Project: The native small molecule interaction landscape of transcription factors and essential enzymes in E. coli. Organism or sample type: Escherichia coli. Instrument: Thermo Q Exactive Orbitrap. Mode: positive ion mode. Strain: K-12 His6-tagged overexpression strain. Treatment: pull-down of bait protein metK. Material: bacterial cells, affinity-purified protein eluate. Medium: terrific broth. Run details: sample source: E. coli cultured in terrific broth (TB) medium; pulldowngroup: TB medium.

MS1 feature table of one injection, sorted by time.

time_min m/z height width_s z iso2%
3.74 200.219 6.3e4 23 - -
3.74 184.888 3.8e4 14 - -
3.78 709.185 5.9e4 73 - -
3.78 187.113 3.7e4 18 - -
3.80 575.111 6.0e4 105 - -
3.80 241.230 4.5e4 12 - -
3.80 134.117 4.3e4 18 - -
3.80 260.063 3.8e4 8 - -
3.82 146.153 4.3e4 14 - -
3.82 118.092 3.5e4 6 - -
3.84 158.985 5.3e4 51 - -
3.89 111.092 2.9e4 19 - -
3.97 260.063 3.9e4 5 - -
3.99 367.148 5.5e4 17 - -
3.99 240.221 3.3e4 10 - -
4.01 1391.374 6.2e4 41 - -
4.01 132.138 5.4e4 51 - -
4.01 117.986 4.5e4 23 - -
4.01 180.101 4.3e4 17 - -
4.06 377.177 6.4e4 15 - -
4.08 324.169 4.6e4 9 - -
4.08 118.020 3.6e4 38 - -
4.12 204.251 7.2e4 151 - -
4.16 292.180 7.1e4 17 - -
4.16 536.233 4.5e4 51 - -
4.16 204.246 4.2e4 13 - -
4.18 329.246 4.8e4 22 - -
4.18 202.216 4.7e4 47 - -
4.21 137.115 5.6e4 28 - -
4.21 105.131 4.0e4 10 - -
4.25 181.100 5.8e4 14 - -
4.25 177.055 5.5e4 10 - -
4.29 240.221 5.3e4 33 - -
4.35 186.911 4.5e4 38 - -
4.35 525.083 4.1e4 6 - -
4.38 235.330 7.2e4 17 - -
4.40 468.331 5.6e4 58 - -
4.40 367.147 5.5e4 12 - -
4.40 295.236 4.8e4 10 - -
4.48 118.259 4.7e4 96 - -
